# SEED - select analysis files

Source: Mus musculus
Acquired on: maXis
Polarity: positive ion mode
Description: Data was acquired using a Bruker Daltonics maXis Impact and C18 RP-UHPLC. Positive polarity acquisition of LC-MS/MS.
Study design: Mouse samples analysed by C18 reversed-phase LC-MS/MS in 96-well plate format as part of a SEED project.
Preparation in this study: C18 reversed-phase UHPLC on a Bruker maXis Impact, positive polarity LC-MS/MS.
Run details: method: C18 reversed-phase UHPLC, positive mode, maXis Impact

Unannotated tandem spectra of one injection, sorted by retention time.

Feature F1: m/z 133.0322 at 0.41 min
peak_mz:
92.0264 94.0420 109.0519 119.0357
Abund:
19 6 5 100

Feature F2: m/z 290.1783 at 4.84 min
peak_mz:
77.0077 81.0733 105.0689 107.0771 120.0828 133.0885 137.1322 154.1269 163.1367 176.1416 190.1602 246.2230 274.2167 275.2175
Abund:
8 4 4 8 16 4 4 3 13 7 7 21 100 10

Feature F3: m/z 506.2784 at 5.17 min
peak_mz:
147.1177 159.1169 213.1624 227.1804 245.1525 247.1688 313.2142 337.2520 355.2635 356.2673 357.2689 373.2740 374.2789 413.2656
Abund:
2 3 5 3 4 3 4 3 100 29 4 24 7 20

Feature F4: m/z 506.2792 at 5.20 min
peak_mz:
145.1009 159.1180 173.1341 213.1640 241.1952 261.1881 313.2149 319.2412 355.2635 356.2681 357.2691 373.2748 374.2756 413.2683
Abund:
4 5 4 6 4 4 4 4 100 34 5 25 9 23

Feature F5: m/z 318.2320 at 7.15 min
peak_mz:
81.0711 83.0885 95.0866 97.1031 105.0691 109.1010 119.0855 123.0813 133.1006 147.1162 151.1101 161.1340 163.1467 203.1808
Abund:
84 47 83 35 35 100 59 41 60 50 41 68 58 47

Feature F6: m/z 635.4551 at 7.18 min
peak_mz:
319.1952 335.1914 337.2053 338.2088 339.2040 341.1989 355.2155 356.2185 357.2220 359.2096 635.4556
Abund:
1 1 100 20 3 2 82 16 2 2 6

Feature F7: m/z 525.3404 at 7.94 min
peak_mz:
467.3519 478.3308 481.3638 482.3749 483.3488 525.3409
Abund:
8 7 6 6 10 100

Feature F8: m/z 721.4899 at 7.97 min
peak_mz:
147.0454 321.2423 337.2323 363.2534 407.2407 408.2454 421.2331 719.4545 721.4860
Abund:
16 4 19 5 32 11 4 4 100

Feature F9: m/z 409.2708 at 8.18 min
peak_mz:
113.0008 123.0459 159.1158 169.0257 308.2012 312.1597 395.2359
Abund:
100 6 5 57 6 11 5

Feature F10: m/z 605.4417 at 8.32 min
peak_mz:
165.0885 293.2098 335.2204 336.2210 337.2331 367.1935 504.2486 550.2557 591.2693 591.4844 602.3917 603.4153 605.4378
Abund:
2 6 25 6 2 3 1 2 2 1 1 3 100

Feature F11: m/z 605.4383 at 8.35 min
peak_mz:
293.2124 307.1877 315.1894 317.2031 335.2195 336.2205 337.2319 367.1921 559.2358 603.4087 605.4395
Abund:
7 4 1 5 17 3 2 6 2 8 100

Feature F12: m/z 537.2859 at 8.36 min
peak_mz:
133.0875 282.2782 299.3055 437.2750 508.2620 509.2875 510.2982 535.3023 535.3519 537.2866
Abund:
5 13 8 6 6 26 12 7 12 100

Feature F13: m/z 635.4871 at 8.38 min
peak_mz:
125.0959 304.2632 319.2273 335.2194 337.2351 338.2395 339.2449 632.3934 632.4540 633.3319 633.4678 635.4854
Abund:
2 4 4 6 43 11 4 3 10 4 100 96

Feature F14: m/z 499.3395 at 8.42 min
peak_mz:
121.1027 133.0860 147.1160 203.1782 372.2177 386.2296 481.3341 484.3015 497.3308 499.3405
Abund:
2 3 2 2 12 2 2 3 3 100

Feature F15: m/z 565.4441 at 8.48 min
peak_mz:
293.2091 294.2126 295.2241 296.2275 565.4443
Abund:
14 2 11 2 100

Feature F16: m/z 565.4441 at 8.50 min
peak_mz:
293.2080 294.2126 295.2238 296.2290 565.4445
Abund:
15 3 11 2 100

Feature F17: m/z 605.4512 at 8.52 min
peak_mz:
325.2116 326.2156 327.2193 335.2184 486.2158 515.2473 531.2391 549.2509 550.2559 559.2328 577.2540 591.2606 592.2559 603.4133
Abund:
100 19 2 2 1 1 4 1 3 4 2 6 1 2

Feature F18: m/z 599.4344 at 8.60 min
peak_mz:
89.0612 109.1040 121.1028 217.1904 279.2281 319.1956 320.1953 337.1604 337.2052 338.2093 339.2153 355.2134
Abund:
4 5 4 5 10 39 8 7 100 14 5 13

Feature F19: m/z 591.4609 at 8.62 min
peak_mz:
293.2090 294.2122 321.2387 322.2450 589.4295 591.4599
Abund:
13 2 12 2 1 100

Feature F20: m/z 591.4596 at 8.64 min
peak_mz:
293.2089 294.2117 321.2404 322.2431 591.4597
Abund:
13 2 11 2 100

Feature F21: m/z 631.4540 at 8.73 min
peak_mz:
279.2326 293.2066 305.2366 319.2236 333.2025 334.2041 335.2195 336.2200 337.2015 361.2341 362.2435 628.4120 629.4390 631.4544
Abund:
5 3 2 6 7 4 31 6 3 27 5 3 7 100

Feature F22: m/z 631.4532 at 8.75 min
peak_mz:
315.2020 319.2271 321.2393 333.2030 335.2187 361.2360 362.2404 629.4418 631.4554
Abund:
4 8 4 16 20 22 5 8 100

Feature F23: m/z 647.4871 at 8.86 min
peak_mz:
279.2311 317.2089 333.2423 334.2453 337.1167 337.2356 338.2394 343.2262 645.4470 647.4854
Abund:
2 4 15 4 2 100 19 3 3 43

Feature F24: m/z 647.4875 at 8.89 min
peak_mz:
309.2766 317.2086 333.2399 337.2347 338.2390 339.2444 645.3929 645.4653 647.4854
Abund:
5 4 17 100 28 4 4 6 48

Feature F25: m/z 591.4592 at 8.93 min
peak_mz:
145.1016 291.1949 293.2119 295.2255 296.2258 306.2763 319.1886 319.2253 320.2328 321.2405 533.2543 588.4319 589.4445 591.4606
Abund:
3 4 10 36 5 7 4 65 14 11 8 5 51 100

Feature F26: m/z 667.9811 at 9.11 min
peak_mz:
117.0912 175.1304 291.2197 371.2412 665.4213 665.4780 666.4227
Abund:
84 100 34 34 45 51 40

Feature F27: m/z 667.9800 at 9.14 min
peak_mz:
117.0925 175.1325 233.1758 447.2988 664.4427 665.4223 665.4739 666.4610
Abund:
100 81 56 61 40 52 58 57

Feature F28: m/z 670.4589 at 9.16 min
peak_mz:
117.0913 389.2519 667.5334 670.4578
Abund:
5 4 4 100

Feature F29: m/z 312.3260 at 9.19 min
peak_mz:
88.0761 312.3259
Abund:
12 100

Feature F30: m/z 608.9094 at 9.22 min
peak_mz:
87.0454 223.0565 285.0069 355.0675 371.1013 417.2473 547.2719 548.2744 588.3893 588.8942 605.4367 605.4806 606.4855 607.2914
Abund:
17 4 6 17 9 7 13 8 8 4 4 10 6 100

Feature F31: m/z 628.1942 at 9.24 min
peak_mz:
73.0488 223.0635 224.0635 225.0435 266.9988 281.0517 285.0098 299.0620 300.0613 355.0704 356.0706 357.0682 359.0277 371.1024
Abund:
11 60 13 24 11 15 39 54 12 100 34 20 24 22

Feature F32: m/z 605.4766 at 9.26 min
peak_mz:
87.0440 307.2244 308.2281 321.1946 321.2394 322.2435 547.2680 548.2703 602.4903 603.4090 603.4645 605.4755
Abund:
1 21 4 1 12 2 2 1 1 4 1 100

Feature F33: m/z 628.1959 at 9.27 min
peak_mz:
223.0640 224.0645 225.0446 266.9993 281.0518 285.0094 286.0092 299.0617 300.0632 355.0698 356.0719 357.0670 359.0294 371.1007
Abund:
60 10 17 9 13 35 11 43 11 100 30 17 22 22

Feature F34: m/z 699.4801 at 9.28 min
peak_mz:
81.0329 117.0921 175.1335 233.1778 306.2811 389.2572 447.2927 505.3330 621.4326 699.4787
Abund:
4 7 10 4 9 4 3 2 3 100

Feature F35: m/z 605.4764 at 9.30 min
peak_mz:
87.0451 307.2236 308.2349 321.2388 547.2635 603.4037 603.4580 605.4762
Abund:
4 16 4 16 4 12 4 100

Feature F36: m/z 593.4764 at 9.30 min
peak_mz:
109.1010 133.1019 241.0987 279.2332 293.2125 309.2766 310.3110 337.2327 338.2365 355.0732 590.4338 591.3919 591.4596 593.4767
Abund:
3 3 3 6 4 4 3 10 4 3 3 3 6 100

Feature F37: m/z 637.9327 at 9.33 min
peak_mz:
87.0449 203.1283 341.1923 617.4133 617.9150 635.1494 635.4241 635.4755 636.1363
Abund:
100 22 20 24 37 73 29 23 22

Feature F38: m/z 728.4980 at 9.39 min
peak_mz:
117.0906 157.1058 175.1320 186.1252 233.1747 429.2818 447.2901 725.1603 725.4731 728.4987
Abund:
9 3 7 3 6 2 2 2 2 100

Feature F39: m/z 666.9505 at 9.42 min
peak_mz:
87.0455 145.0865 203.1291 417.2404 646.4275 646.9370 663.4564 664.4314 665.4492
Abund:
100 15 14 10 16 17 19 13 12

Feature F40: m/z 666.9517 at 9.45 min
peak_mz:
87.0445 203.1256 261.1717 646.4324 646.9347 663.4468 665.4516
Abund:
100 25 17 35 17 17 17

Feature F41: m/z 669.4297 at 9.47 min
peak_mz:
87.0453 646.4175 646.9253 669.4313
Abund:
12 5 6 100

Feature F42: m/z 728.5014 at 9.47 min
peak_mz:
117.0915 175.1357 725.4957 726.4803 728.4999
Abund:
9 4 4 4 100

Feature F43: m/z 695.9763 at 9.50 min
peak_mz:
87.0452 88.0463 117.0880 190.9001 203.1278 417.2573 675.4532 675.9429
Abund:
100 18 19 18 18 17 50 19

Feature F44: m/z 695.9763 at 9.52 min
peak_mz:
87.0455 88.0478 115.0753 117.0899 175.1328 190.9033 200.1232 203.1258 233.1800 261.1694 649.4139 675.4511 675.9243 692.4858
Abund:
100 12 15 13 13 17 16 19 13 16 13 17 25 12

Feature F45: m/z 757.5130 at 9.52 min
peak_mz:
117.0918 175.1337 186.1263 757.5193
Abund:
9 6 3 100

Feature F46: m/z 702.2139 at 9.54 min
peak_mz:
223.0634 225.0445 285.0090 299.0613 341.0173 355.0703 356.0711 357.0663 359.0287 371.0998 429.0895 698.4513 698.9560 699.4557
Abund:
56 26 36 53 15 100 38 20 49 26 22 17 49 31

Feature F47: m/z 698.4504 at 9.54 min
peak_mz:
87.0455 223.0650 225.0446 285.0108 297.0776 299.0616 300.0603 341.0173 355.0698 356.0743 359.0298 371.1009 429.0918 698.4518
Abund:
11 24 7 18 7 35 6 13 58 9 22 16 10 100

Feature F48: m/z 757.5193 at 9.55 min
peak_mz:
81.0325 117.0919 157.1049 175.1303 186.1246 233.1734 255.1553 505.3321 603.4007 757.5181
Abund:
3 8 3 6 3 4 2 2 2 100

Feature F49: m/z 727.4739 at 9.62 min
peak_mz:
87.0454 117.0886 203.1260 229.1413 261.1717 417.2453 591.3727 704.4753 704.9622 705.4800 725.1498 725.4974 725.8312 727.4733
Abund:
12 2 4 2 2 2 2 2 3 2 6 10 8 100

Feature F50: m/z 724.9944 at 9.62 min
peak_mz:
81.0319 87.0459 145.0854 175.1329 200.1185 203.1286 233.1782 261.1692 341.1957 359.2073 417.2564 704.4680 704.9713
Abund:
10 100 21 11 13 18 20 13 13 12 10 16 15

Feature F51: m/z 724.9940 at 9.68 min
peak_mz:
87.0456 145.0861 200.1199 203.1257 261.1701 341.1952 417.2501 704.9749
Abund:
100 27 28 29 24 25 25 28

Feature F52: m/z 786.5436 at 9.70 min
peak_mz:
115.0763 117.0924 175.1337 186.1259 233.1744 389.2519 563.3924 783.1903 783.5052 783.8719 784.2137 784.5513 784.8624 786.5408
Abund:
3 4 8 6 4 2 2 2 3 5 2 2 2 100

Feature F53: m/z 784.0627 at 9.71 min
peak_mz:
115.0757 117.0913 157.1033 175.1339 186.1261 447.2886 621.4251
Abund:
26 100 49 99 28 27 33

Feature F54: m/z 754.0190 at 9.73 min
peak_mz:
87.0454 117.0902 200.1233 203.1254 261.1662 319.2182 750.4946
Abund:
100 24 14 47 14 13 14

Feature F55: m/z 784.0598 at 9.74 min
peak_mz:
99.0823 117.0923 175.1322 186.1227 215.1442 233.1786 780.8416 781.1895
Abund:
43 100 53 46 45 37 36 32

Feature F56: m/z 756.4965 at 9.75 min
peak_mz:
81.0306 87.0455 117.0912 145.0850 200.1203 203.1284 229.1445 261.1714 475.2835 649.4171 733.4852 733.9951 734.4959 756.4948
Abund:
3 15 2 2 2 4 2 2 3 2 4 3 2 100

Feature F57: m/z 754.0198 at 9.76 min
peak_mz:
87.0455 115.0759 117.0900 145.0854 203.1272 417.2518 591.3674 733.4942 733.9996 751.5081
Abund:
100 13 14 11 33 11 10 16 20 10

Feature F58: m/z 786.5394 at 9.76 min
peak_mz:
117.0926 175.1319 389.2474 505.3306 756.4960 757.0035 783.5291 783.8831 784.2179 784.5341 786.5388
Abund:
6 6 4 4 4 5 9 6 7 3 100

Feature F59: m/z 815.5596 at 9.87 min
peak_mz:
117.0919 157.1035 175.1330 186.1229 233.1788 389.2550 447.2931 785.5170 786.5355 815.5643
Abund:
5 2 4 3 3 3 3 3 3 100

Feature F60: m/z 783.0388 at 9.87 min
peak_mz:
87.0452 117.0920 175.1329 200.1223 203.1297 233.1796 261.1708 299.0739 301.0555 356.0742 357.0669 358.0789 762.5044 781.1901
Abund:
100 19 13 17 50 15 19 15 16 20 23 21 13 25

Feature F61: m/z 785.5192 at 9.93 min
peak_mz:
87.0457 145.0885 158.9648 203.1276 341.1926 782.1937 783.1849 783.5436 783.8812 785.5137
Abund:
12 4 4 6 4 3 8 6 8 100

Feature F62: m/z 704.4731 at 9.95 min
peak_mz:
157.1263 206.1434 479.2568 681.4698 681.9659 704.4693
Abund:
6 8 6 11 9 100

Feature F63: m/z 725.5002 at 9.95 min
peak_mz:
87.0465 117.0905 175.1333 186.1231 203.1326 215.1497 244.1629 409.2706 467.3052 525.3372 722.4921 725.4963
Abund:
10 10 12 7 5 6 5 8 5 5 6 100

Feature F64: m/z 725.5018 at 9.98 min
peak_mz:
87.0462 117.0928 186.1233 215.1469 371.2432 380.2428 389.2465 447.2944 725.4973
Abund:
11 12 7 12 7 13 7 7 100

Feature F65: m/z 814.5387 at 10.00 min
peak_mz:
87.0458 145.0858 200.1250 203.1322 226.9518 791.5370 792.0521 812.0587 814.5338
Abund:
13 2 4 5 2 2 3 3 100

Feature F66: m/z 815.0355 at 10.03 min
peak_mz:
87.0448 107.9671 145.0871 200.1189 203.1292 229.1445 479.2480 785.5217 792.0455 812.5830 815.0368
Abund:
14 4 3 4 7 3 3 3 3 3 100

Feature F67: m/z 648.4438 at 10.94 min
peak_mz:
87.0451 90.9766 117.0921 158.9651 174.9364 175.1338 226.9509 242.9252 243.9436 331.2083 563.3780 646.4242 646.9374 648.4410
Abund:
4 3 6 11 3 4 11 4 7 3 4 8 8 100

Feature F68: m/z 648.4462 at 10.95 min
peak_mz:
90.9788 117.0918 158.9649 175.0341 175.1336 176.0721 226.9513 311.0111 371.2393 389.2510 447.2932 646.4359 646.9263 648.4421
Abund:
3 6 5 3 4 3 7 3 3 4 5 3 3 100

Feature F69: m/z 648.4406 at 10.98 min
peak_mz:
90.9792 117.0946 158.9642 175.0320 226.9519 311.0072 380.2500 389.2460 409.2670 563.3796 621.4257 622.4171 646.4167 648.4418
Abund:
4 4 4 3 7 3 4 3 4 4 6 3 5 100

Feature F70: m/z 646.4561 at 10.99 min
peak_mz:
90.9775 99.0815 117.0919 158.9641 175.0341 175.1310 215.1450 226.9484 389.2532 438.2935 447.2946 505.3385 563.3797 644.4580
Abund:
90 52 96 100 62 70 58 86 64 84 97 52 69 52

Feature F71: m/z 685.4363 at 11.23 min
peak_mz:
90.9763 158.9646 162.9965 175.0371 216.9204 226.9519 343.2255 667.4535 682.1370 682.4620 683.4550 685.4352
Abund:
9 13 4 10 4 14 5 5 6 7 5 100

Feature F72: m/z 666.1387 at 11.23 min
peak_mz:
87.0443 90.9768 117.0898 158.9644 175.1337 226.9516 294.9380 447.2919 495.2653 551.3275 552.3390 621.4164 651.4340 664.4317
Abund:
7 6 7 41 7 100 7 6 6 12 6 6 8 9

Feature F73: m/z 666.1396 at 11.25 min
peak_mz:
87.0456 90.9784 117.0923 158.9643 175.1333 226.9511 233.1755 409.2614 448.2968 467.3094 495.2667 551.3388 621.3982 664.4476
Abund:
8 15 14 55 10 100 7 13 7 7 12 8 7 7

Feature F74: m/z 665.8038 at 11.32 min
peak_mz:
87.0466 90.9775 117.0902 158.9639 175.1342 226.9510 294.9396 313.2012 389.2484 447.2946 495.2637 505.3368 621.4204 663.4457
Abund:
12 21 15 83 12 100 12 14 13 14 12 13 15 13

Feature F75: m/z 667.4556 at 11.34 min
peak_mz:
90.9778 117.0920 158.9645 226.9511 233.1768 294.9393 389.2414 438.2904 447.2944 467.8148 505.3456 563.3807 621.4197 667.4571
Abund:
5 5 21 24 3 4 3 3 6 3 4 3 3 100

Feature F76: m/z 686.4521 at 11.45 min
peak_mz:
87.0446 90.9776 158.9651 175.0345 203.1286 226.9480 243.9435 667.7932 668.1234 671.1145 683.9660 686.4540
Abund:
6 12 20 7 8 16 9 8 7 9 6 100

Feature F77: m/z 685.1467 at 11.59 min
peak_mz:
107.9667 117.0889 158.9640 175.0355 175.1327 226.9519 243.9385 244.1709 342.2181 389.2433 467.3073 563.3754 621.4113 679.4626
Abund:
46 35 100 54 39 95 56 28 27 35 34 37 38 36

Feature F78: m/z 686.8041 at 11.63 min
peak_mz:
99.0806 117.0914 175.1329 186.1240 226.9505 243.9445 313.2007 389.2541 447.2936 467.8130 496.3334 563.3761 679.4637 686.8029
Abund:
3 3 4 5 5 4 5 3 5 5 3 4 4 100

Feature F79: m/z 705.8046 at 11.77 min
peak_mz:
87.0450 90.9784 158.9636 162.9969 203.1284 226.9515 294.9411 298.9767 362.9298 686.8015 687.1344 687.4631 690.1433 705.8062
Abund:
11 8 27 11 6 100 11 5 8 11 20 5 8 76

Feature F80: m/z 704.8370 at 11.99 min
peak_mz:
90.9763 117.0896 158.9631 226.9149 226.9523 294.9391 331.2090 362.9253 389.2493 409.2690 438.2980 447.2954 622.4107 679.4595
Abund:
8 14 20 7 100 7 6 8 6 8 5 5 5 5

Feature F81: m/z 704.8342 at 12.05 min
peak_mz:
87.0414 117.0912 158.9644 226.9510 230.9814 294.9390 298.9754 362.9259 409.2698 438.2919 447.2973 563.3807 583.3998 702.9918
Abund:
6 8 22 100 6 5 7 10 9 7 10 7 5 6
